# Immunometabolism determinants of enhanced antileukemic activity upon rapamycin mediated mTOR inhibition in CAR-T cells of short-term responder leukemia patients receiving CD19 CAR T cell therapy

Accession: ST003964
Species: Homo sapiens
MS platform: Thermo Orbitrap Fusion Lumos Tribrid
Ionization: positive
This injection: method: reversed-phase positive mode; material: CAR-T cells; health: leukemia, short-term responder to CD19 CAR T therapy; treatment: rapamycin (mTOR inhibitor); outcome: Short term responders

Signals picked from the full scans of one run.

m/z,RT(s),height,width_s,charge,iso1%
788.6080,873,1.8e6,89,-,-
593.4423,873,1.6e6,13,-,-
571.4291,873,1.5e6,11,2,93
366.3002,873,6.7e5,8,-,-
258.2427,873,5.4e5,6,-,-
555.2775,873,4.3e5,16,-,-
571.3090,873,3.8e5,5,-,-
290.1965,873,3.7e5,15,-,-
386.2536,873,3.0e5,6,-,-
370.3315,873,6.0e5,12,-,-
472.3632,873,4.6e5,36,-,-
151.1481,873,4.4e5,7,-,-
122.0997,873,4.3e5,18,-,-
478.2650,873,4.2e5,3,-,-
214.2165,873,4.1e5,8,-,-
339.2713,873,3.9e5,31,-,-
339.2529,873,3.6e5,7,-,-
316.2119,873,3.4e5,7,-,-
342.3002,874,1.2e6,8,-,-
814.6875,874,7.2e5,84,-,-
424.2545,874,4.7e5,15,-,-
429.2100,874,4.3e5,31,-,-
357.3001,874,4.2e5,8,-,-
321.1686,874,3.7e5,6,-,-
508.2752,874,3.7e5,3,-,-
311.2583,874,3.5e5,6,-,-
403.2317,874,2.9e5,4,-,-
307.2635,875,8.3e5,22,-,-
379.1731,875,4.0e5,20,-,-
419.3149,875,4.0e5,6,-,-
389.1119,875,1.8e6,4,1,32
371.1012,875,1.6e6,6,-,-
325.2739,875,7.7e5,19,-,-
465.4302,875,7.3e5,15,-,-
363.2191,875,6.0e5,7,-,-
416.3373,875,5.6e5,35,-,-
248.0590,875,5.1e5,2,-,-
281.0510,875,5.1e5,4,-,-
287.1487,875,4.1e5,9,-,-
138.9952,875,4.0e5,6,-,-
145.1012,875,3.8e5,12,-,-
233.1538,875,3.6e5,9,-,-
549.4162,876,1.0e6,11,2,53
299.0620,876,8.8e5,4,-,-
149.0448,876,6.3e5,3,-,-
486.3791,876,4.9e5,23,-,-
412.3424,876,4.8e5,4,-,-
465.2845,876,4.4e5,11,-,-
522.2914,876,4.2e5,8,-,-
444.2955,876,4.0e5,7,-,-
414.3217,876,3.8e5,9,-,-
449.2891,876,3.7e5,10,-,-
522.3273,876,3.6e5,6,-,-
351.3259,876,3.5e5,5,-,-
167.0555,876,3.0e5,2,-,-
780.5537,876,1.3e6,76,-,-
300.1808,876,5.2e5,55,-,-
137.0597,876,3.9e5,20,-,-
471.2587,876,3.4e5,4,-,-
808.5836,877,1.2e6,82,-,-
480.3088,877,7.8e5,4,-,-
395.3156,877,5.6e5,16,-,-
255.2319,877,5.2e5,28,-,-
533.2567,877,4.7e5,16,-,-
480.2804,877,4.5e5,14,-,-
207.0175,877,4.4e5,10,-,-
359.1681,877,4.1e5,92,-,-
442.3530,877,4.0e5,8,-,-
194.1176,877,3.9e5,9,-,-
689.5587,877,2.9e5,4,-,-
339.2082,878,6.0e5,2,-,-
221.1173,878,4.3e5,4,-,-
789.6139,878,4.1e5,5,-,-
815.6969,878,4.0e5,6,-,-
217.1587,878,3.2e5,10,-,-
426.2701,878,3.0e5,8,-,-
812.6158,878,1.8e6,80,-,-
530.3244,878,1.3e6,4,-,-
782.5681,878,1.0e6,63,-,-
676.5471,878,7.3e5,62,-,-
330.1607,878,5.7e5,82,-,-
481.2784,878,4.9e5,112,-,-
425.3264,878,4.5e5,11,-,-
411.2745,878,4.2e5,7,-,-
191.1431,878,3.4e5,3,-,-
366.2121,878,3.1e5,9,-,-
511.2900,878,3.0e5,6,-,-
283.2633,879,8.0e5,7,-,-
759.5729,879,7.2e5,81,-,-
158.1540,879,4.1e5,16,-,-
650.4065,879,4.0e5,4,-,-
439.1940,879,3.6e5,10,-,-
475.2514,879,3.6e5,4,-,-
527.4032,879,6.2e5,8,-,-
393.2997,879,5.9e5,34,-,-
443.2633,879,5.2e5,123,-,-
477.2306,879,4.8e5,33,-,-
444.3327,879,4.7e5,4,-,-
405.2987,879,4.5e5,6,-,-
169.9773,880,3.4e5,5,-,-
785.5883,881,7.8e5,74,-,-
828.6077,881,5.6e5,49,-,-
122.1014,881,4.3e5,3,-,-
409.2947,881,4.2e5,6,-,-
410.2751,881,4.1e5,20,-,-
313.2012,881,3.8e5,4,-,-
299.1854,881,3.8e5,15,-,-
379.2115,881,3.5e5,8,-,-
369.2999,881,9.9e5,7,-,-
391.2828,881,8.3e5,6,-,-
351.2894,881,8.3e5,11,-,-
365.3049,881,7.8e5,26,-,-
395.2775,881,7.7e5,9,-,-
333.2790,881,5.2e5,8,-,-
544.4209,881,4.4e5,9,-,-
211.0965,881,4.0e5,5,-,-
527.9048,881,3.9e5,4,-,-
319.2633,881,3.6e5,5,-,-
265.1797,881,3.5e5,7,-,-
194.0093,882,1.4e6,4,-,-
427.2692,882,4.8e5,14,-,-
480.3357,882,4.6e5,4,-,-
271.1904,882,4.3e5,6,-,-
172.9564,882,3.1e5,4,-,-
309.1313,883,5.7e5,124,-,-
414.3217,883,5.0e5,4,-,-
415.2322,883,4.0e5,9,-,-
449.2901,883,3.7e5,4,-,-
251.2007,883,3.7e5,4,-,-
539.2832,883,4.1e5,13,-,-
481.2791,883,4.0e5,5,-,-
199.0966,883,3.3e5,4,-,-
112.5197,883,3.2e5,3,-,-
854.5826,884,6.0e5,4,-,-
224.0563,884,5.5e5,4,-,-
369.1249,884,4.9e5,2,-,-
196.0055,884,4.2e5,22,-,-
143.9590,884,4.0e5,5,-,-
411.2745,884,3.7e5,5,-,-
437.2152,884,5.2e5,11,-,-
445.2416,884,4.8e5,31,-,-
138.0994,884,4.0e5,8,-,-
174.9569,884,3.5e5,18,-,-
281.2476,885,6.7e5,32,-,-
505.3896,885,6.6e5,8,-,-
768.5536,885,5.9e5,46,-,-
393.2287,885,4.2e5,11,-,-
423.2753,885,3.7e5,7,-,-
353.2687,885,3.7e5,3,-,-
111.0440,885,3.6e5,22,-,-
386.2900,885,2.9e5,3,-,-
813.6845,885,1.5e6,68,-,-
827.5990,885,9.8e5,34,-,-
766.5312,885,8.3e5,5,-,-
115.9640,885,7.5e5,40,-,-
810.5574,885,6.8e5,7,-,-
491.3734,885,5.0e5,7,-,-
488.3582,885,4.4e5,10,-,-
423.1993,885,4.3e5,8,-,-
386.2537,885,3.5e5,10,-,-
319.1946,885,3.2e5,5,-,-
299.2584,886,1.8e6,7,-,-
370.3315,886,6.4e5,8,-,-
455.2648,886,5.3e5,24,-,-
100.0132,886,4.5e5,14,-,-
163.1481,886,3.8e5,8,-,-
293.1371,886,3.5e5,5,-,-
489.2305,886,3.4e5,5,-,-
810.5998,887,1.3e6,86,1,44
453.2474,887,4.4e5,128,-,-
482.2959,887,4.3e5,9,-,-
287.1487,887,4.1e5,4,-,-
263.1639,887,3.9e5,5,-,-
263.2370,887,3.4e5,2,-,-
678.4787,887,9.9e5,6,1,41
722.5049,887,9.8e5,5,1,46
223.9886,887,7.9e5,119,-,-
511.2514,887,5.3e5,145,-,-
227.2007,887,5.2e5,14,-,-
343.2114,887,4.9e5,15,-,-
824.5791,887,4.9e5,13,-,-
628.1947,887,4.5e5,9,-,-
518.3326,887,4.1e5,8,-,-
524.3067,887,4.1e5,5,-,-
146.9770,887,3.9e5,7,-,-
767.5345,887,3.9e5,4,-,-
207.1016,887,3.8e5,16,-,-
784.5847,888,1.5e6,80,-,-
366.2486,888,6.8e5,15,-,-
435.3092,888,5.3e5,13,-,-
180.1020,888,4.0e5,8,-,-
491.3359,888,4.0e5,6,-,-
229.1437,888,3.7e5,11,-,-
446.3114,888,3.6e5,4,-,-
293.2114,888,3.4e5,7,-,-
506.3321,888,3.0e5,5,-,-
415.2326,888,4.8e5,9,-,-
318.2276,888,4.6e5,10,-,-
337.2367,888,3.9e5,6,-,-
332.2432,888,3.6e5,9,-,-
468.2804,888,3.6e5,12,-,-
634.4529,889,9.0e5,6,-,-
590.4265,890,8.9e5,6,-,-
335.2581,890,4.0e5,15,-,-
539.3216,890,3.2e5,4,-,-
356.3159,890,1.2e6,6,-,-
546.4001,890,9.7e5,7,-,-
361.2721,890,6.1e5,6,-,-
493.3503,890,5.7e5,5,-,-
153.1274,890,5.1e5,46,-,-
101.5087,890,5.0e5,18,-,-
412.3424,890,4.9e5,10,-,-
365.1573,890,4.2e5,6,-,-
485.2362,890,4.1e5,11,-,-
444.3317,890,3.7e5,4,-,-
458.2754,890,3.6e5,7,-,-
730.5395,890,3.6e5,5,-,-
321.2790,891,2.0e6,8,-,-
384.3473,891,1.3e6,9,-,-
430.3530,891,7.2e5,20,-,-
377.3050,891,5.1e5,29,-,-
539.1286,892,8.9e5,5,-,-
783.5723,892,5.0e5,4,-,-
488.3947,892,4.6e5,5,-,-
530.4052,892,4.1e5,14,-,-
502.3741,892,9.0e5,6,-,-
285.1320,892,4.9e5,32,-,-
449.2914,892,4.4e5,5,-,-
465.2466,892,3.3e5,8,-,-
339.3451,893,8.7e5,8,-,-
399.2377,893,5.4e5,89,-,-
405.3360,893,4.1e5,6,-,-
429.2101,893,4.0e5,4,-,-
559.3095,893,3.9e5,5,-,-
362.2539,893,3.8e5,3,-,-
313.2010,893,3.5e5,5,-,-
368.3158,893,1.2e6,4,-,-
458.3476,893,6.8e5,10,-,-
500.3949,893,4.5e5,9,-,-
158.1539,893,3.8e5,5,-,-
403.2326,894,1.4e6,5,-,-
756.5541,894,5.1e5,7,-,-
414.3216,894,5.1e5,13,-,-
430.2435,894,4.8e5,10,-,-
437.2549,894,4.7e5,4,-,-
340.1964,894,4.3e5,5,-,-
359.1681,894,4.1e5,11,-,-
333.2788,894,4.0e5,7,-,-
525.3053,894,3.6e5,6,-,-
381.2999,895,5.0e5,7,-,-
456.3685,895,4.7e5,11,-,-
319.1943,895,4.2e5,4,-,-
521.1182,895,1.6e6,5,1,42
776.5721,895,8.7e5,5,-,-
461.2359,895,7.7e5,108,-,-
809.5870,895,7.5e5,61,-,-
477.3560,895,5.7e5,8,-,-
437.2152,895,5.3e5,10,-,-
544.4211,895,4.8e5,5,-,-
165.1274,895,4.8e5,30,-,-
532.3118,895,4.5e5,5,-,-
488.2860,895,4.3e5,10,-,-
137.0597,895,4.3e5,10,-,-
291.1959,895,4.3e5,4,-,-
426.2337,895,4.0e5,5,-,-
481.2787,895,4.0e5,5,-,-
564.3376,895,3.8e5,6,-,-
826.5954,896,1.5e6,65,-,-
423.2370,896,5.8e5,69,-,-
356.0701,896,5.2e5,3,-,-
515.2830,896,5.0e5,9,-,-
279.0933,896,3.6e5,5,-,-
556.1553,896,1.6e6,3,1,51
299.0621,896,8.6e5,5,-,-
248.0590,896,6.5e5,7,-,-
512.3063,896,6.2e5,27,-,-
472.3634,896,5.2e5,11,-,-
498.4156,896,4.5e5,11,-,-
416.3372,896,4.1e5,18,-,-
113.0167,897,7.4e5,45,-,-
478.2646,897,5.0e5,10,-,-
446.3113,897,4.5e5,12,-,-
194.1175,897,3.8e5,11,-,-
732.5476,897,1.4e6,6,1,42
470.3841,897,8.4e5,16,-,-
696.4747,897,7.8e5,17,-,-
680.4511,897,7.5e5,18,-,-
534.3273,897,7.3e5,40,-,-
338.2175,897,6.6e5,42,-,-
430.2801,897,6.5e5,7,-,-
531.2778,897,5.8e5,17,-,-
371.2055,897,5.7e5,70,-,-
161.1325,897,5.6e5,55,-,-
313.2374,897,5.6e5,9,-,-
514.4102,897,5.2e5,18,-,-
407.3154,897,4.7e5,6,-,-
151.1481,897,4.7e5,19,-,-
289.1649,897,4.5e5,13,-,-
468.2806,897,4.1e5,11,-,-
284.9110,898,6.8e5,51,-,-
427.1943,898,5.2e5,37,-,-
420.2232,898,4.6e5,3,-,-
367.2486,898,4.3e5,5,-,-
361.3102,898,4.1e5,5,-,-
706.4525,899,1.0e6,3,-,-
411.2379,899,5.1e5,11,-,-
456.3685,899,4.8e5,3,-,-
138.9953,899,3.6e5,7,-,-
417.2101,899,5.4e5,81,-,-
515.2462,899,5.0e5,18,-,-
372.2382,899,4.9e5,8,-,-
359.2063,899,4.4e5,20,-,-
508.2753,899,4.3e5,14,-,-
353.2687,899,4.1e5,10,-,-
475.3401,899,3.6e5,12,-,-
679.4481,900,1.6e6,17,-,-
458.3842,900,1.1e6,32,-,-
413.2157,900,7.6e5,55,-,-
397.2219,900,7.3e5,42,-,-
421.3307,900,6.6e5,9,-,-
318.2275,900,6.6e5,11,-,-
453.3574,900,6.0e5,14,-,-
493.3511,900,5.6e5,12,-,-
302.1600,900,5.6e5,38,-,-
552.3371,900,5.5e5,17,-,-
407.2431,900,5.5e5,11,-,-
470.2597,900,5.4e5,7,-,-
411.2751,900,5.1e5,13,-,-
508.3103,900,5.0e5,6,-,-
529.2621,900,4.9e5,7,-,-
525.3050,900,4.7e5,7,-,-
465.2856,900,4.6e5,5,-,-
263.1640,900,4.5e5,10,-,-
221.1538,900,5.7e5,85,-,-
179.1431,900,5.6e5,14,-,-
486.3790,900,5.5e5,18,-,-
464.2488,900,4.8e5,12,-,-
145.1012,900,4.7e5,4,-,-
444.2955,900,4.5e5,18,-,-
463.3412,900,4.5e5,9,-,-
488.3944,900,4.2e5,4,-,-
496.3117,900,4.2e5,3,-,-
784.5443,900,4.0e5,4,-,-
451.3425,900,4.0e5,5,-,-
497.2728,901,7.5e5,174,-,-
421.2611,901,6.2e5,12,-,-
345.1521,901,6.2e5,127,-,-
295.1156,901,6.0e5,4,-,-
366.2121,901,5.8e5,16,-,-
724.5056,901,4.9e5,9,-,-
233.1539,901,4.1e5,8,-,-
269.2112,901,4.1e5,9,-,-
314.1963,901,3.9e5,13,-,-
471.2582,901,3.3e5,5,-,-
244.1544,902,5.4e5,50,-,-
541.2992,902,4.8e5,15,-,-
435.3091,902,3.4e5,5,-,-
397.3313,902,1.6e6,11,-,-
419.3144,902,9.4e5,14,-,-
407.3519,902,7.4e5,15,-,-
442.3893,902,7.0e5,15,-,-
357.1523,902,6.4e5,13,-,-
467.2629,902,5.9e5,8,-,-
328.2120,902,5.5e5,11,-,-
518.3325,902,5.0e5,13,-,-
491.3723,902,4.8e5,4,-,-
539.2840,902,4.7e5,6,-,-
283.2632,902,4.5e5,8,-,-
762.5919,902,3.9e5,5,-,-
555.2779,902,3.7e5,4,-,-
414.3580,903,1.0e6,11,-,-
336.3110,903,8.4e5,6,-,-
395.3157,903,7.1e5,30,-,-
167.0703,903,5.8e5,58,-,-
339.2165,903,5.2e5,15,-,-
467.3012,903,4.9e5,33,-,-
207.0175,903,4.2e5,17,-,-
460.2548,903,4.0e5,5,-,-
363.3107,903,7.7e5,6,-,-
221.1174,903,5.7e5,38,-,-
293.2113,903,5.4e5,4,-,-
287.1490,903,5.4e5,4,-,-
265.1797,903,4.6e5,15,-,-
445.2416,903,4.4e5,9,-,-
377.3050,903,4.2e5,9,-,-
363.2894,903,4.2e5,3,-,-
276.1806,903,4.0e5,5,-,-
654.3324,904,1.9e6,3,1,34
565.5667,904,9.5e5,39,-,-
337.2023,904,6.1e5,23,-,-
413.1785,904,5.4e5,30,-,-
376.1965,904,5.3e5,6,-,-
323.2581,904,4.7e5,9,-,-
393.2644,904,4.5e5,6,-,-
504.2811,904,4.5e5,10,-,-
506.3327,904,4.3e5,5,-,-
548.3067,904,3.9e5,3,-,-
502.3167,905,1.5e6,3,-,-
649.4017,905,1.2e6,13,-,-
530.3478,905,1.1e6,2,-,-
